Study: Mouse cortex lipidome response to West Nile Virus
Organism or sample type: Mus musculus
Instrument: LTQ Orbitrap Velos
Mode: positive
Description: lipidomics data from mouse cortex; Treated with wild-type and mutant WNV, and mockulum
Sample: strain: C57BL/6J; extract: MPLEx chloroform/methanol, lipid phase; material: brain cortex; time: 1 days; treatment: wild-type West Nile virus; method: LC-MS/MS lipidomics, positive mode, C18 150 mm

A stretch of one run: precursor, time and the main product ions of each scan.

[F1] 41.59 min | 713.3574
[205.2563, 7.4];[431.1597, 13.9];[445.2564, 7.7];[517.3284, 10.6];[537.4875, 9.4];[571.5027, 10.0];[572.5697, 9.8];[575.4626, 11.3];[614.6716, 10.3];[615.5558, 19.4];[628.9724, 9.9];[632.2183, 7.6];[649.6948, 19.1];[650.3711, 100.0];[653.3599, 13.6];[657.4497, 10.2];[668.5371, 23.4];[669.3364, 12.5];[670.4216, 24.3];[694.5558, 33.3];[695.7201, 21.2];[697.1158, 8.9]

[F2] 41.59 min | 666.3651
[223.0516, 4.0];[271.2047, 7.7];[279.1138, 8.2];[335.1758, 10.0];[433.1530, 5.4];[453.1209, 7.7];[509.1839, 40.7];[565.2455, 12.6];[621.3088, 100.0]

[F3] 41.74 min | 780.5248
[184.0133, 4.7];[339.3724, 16.1];[392.4349, 5.2];[417.2790, 8.1];[437.4796, 6.6];[490.2190, 6.6];[503.5386, 7.1];[512.3734, 7.0];[534.5287, 5.1];[574.5590, 4.6];[595.7332, 5.5];[639.5556, 100.0];[657.4558, 4.6];[661.4648, 6.1];[682.5946, 32.2];[693.8330, 8.7];[707.6239, 4.6];[719.5095, 13.3];[720.4175, 17.1];[721.6311, 9.2];[737.4465, 13.6];[762.5842, 33.3]

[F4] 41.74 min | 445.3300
[97.1013, 1.7];[128.9529, 1.8];[149.0230, 20.8];[154.0412, 7.5];[170.0959, 7.6];[206.0725, 20.9];[220.0876, 2.1];[240.2674, 2.0];[306.3154, 6.5];[341.0183, 2.5];[359.0266, 5.1];[362.2600, 35.2];[428.3074, 43.4];[445.3343, 100.0]

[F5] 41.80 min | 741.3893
[437.3018, 8.3];[459.2435, 7.0];[477.2444, 4.4];[557.6198, 8.5];[593.2295, 4.3];[599.6968, 34.6];[600.6157, 17.2];[635.9966, 7.2];[642.5720, 5.7];[643.5994, 9.6];[656.4999, 4.3];[659.3918, 5.2];[678.3615, 100.0];[681.4904, 71.1];[682.5624, 20.0];[683.6992, 4.5];[693.5581, 6.3];[696.3276, 14.7];[698.6946, 5.0];[722.7981, 20.3];[723.6041, 16.8];[724.6512, 9.8]

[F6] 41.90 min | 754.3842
[184.0471, 7.3];[380.3624, 14.3];[391.2227, 9.1];[541.3756, 8.7];[549.9613, 11.6];[571.4680, 13.0];[612.4382, 21.1];[613.4368, 27.3];[628.9717, 9.3];[633.6359, 7.7];[655.6342, 100.0];[656.7256, 41.7];[668.8918, 7.5];[680.6128, 9.2];[691.8235, 11.0];[695.4172, 23.9];[703.6754, 7.5];[709.5328, 10.6];[710.5060, 11.7];[722.5145, 12.4];[735.4742, 8.5];[736.6477, 43.3]

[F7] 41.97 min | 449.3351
[235.0293, 9.8];[246.9561, 6.3];[254.9428, 5.2];[289.2523, 13.8];[302.2649, 7.8];[309.1955, 7.1];[311.3033, 9.7];[319.3170, 6.5];[340.2357, 13.2];[355.1427, 8.1];[364.0158, 6.8];[366.7274, 9.3];[386.0020, 9.1];[389.1757, 13.8];[393.1236, 22.8];[403.3483, 6.5];[404.2444, 10.7];[411.1019, 6.5];[413.2996, 10.9];[421.7786, 5.4];[431.3975, 100.0];[432.2736, 10.2]

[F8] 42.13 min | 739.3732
[297.1350, 26.0];[378.2541, 20.4];[406.2620, 19.7];[409.2353, 24.9];[472.2524, 23.7];[597.5537, 77.3];[598.6258, 27.3];[608.3439, 32.7];[615.5350, 25.0];[619.6172, 38.5];[636.3336, 26.9];[641.5435, 48.6];[651.6180, 39.5];[654.0022, 28.1];[658.4468, 20.8];[679.3296, 24.4];[694.3418, 100.0];[695.0830, 29.4];[701.5696, 24.5];[705.4329, 32.2];[720.4990, 60.0];[721.6643, 89.7]

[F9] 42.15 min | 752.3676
[184.0263, 26.6];[285.3402, 11.6];[345.1743, 13.3];[392.3407, 16.0];[393.2648, 25.8];[497.2970, 11.2];[547.5274, 11.0];[565.5990, 11.9];[599.3059, 17.4];[610.6215, 14.5];[611.5406, 40.0];[622.5400, 16.3];[653.6808, 100.0];[654.5328, 47.5];[666.7765, 35.3];[667.4479, 11.1];[691.6750, 13.1];[696.0519, 18.0];[703.7142, 25.1];[708.7791, 18.3];[715.5125, 15.6];[733.6323, 61.0]

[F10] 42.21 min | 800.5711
[184.0131, 11.1];[741.5723, 5.3];[757.6208, 9.5];[782.5305, 100.0]

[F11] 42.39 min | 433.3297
[127.0910, 39.9];[141.0833, 52.3];[149.0231, 13.4];[208.8961, 5.2];[210.9577, 9.0];[275.0524, 100.0];[289.1004, 89.2];[293.1792, 15.4];[307.2657, 15.8];[318.9646, 6.0];[320.8944, 73.3];[321.9366, 7.0];[323.0237, 46.5]

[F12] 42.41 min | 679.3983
[95.0859, 4.7];[128.9545, 4.9];[340.0026, 23.9];[341.0071, 11.2];[415.1765, 6.5];[621.3443, 100.0]
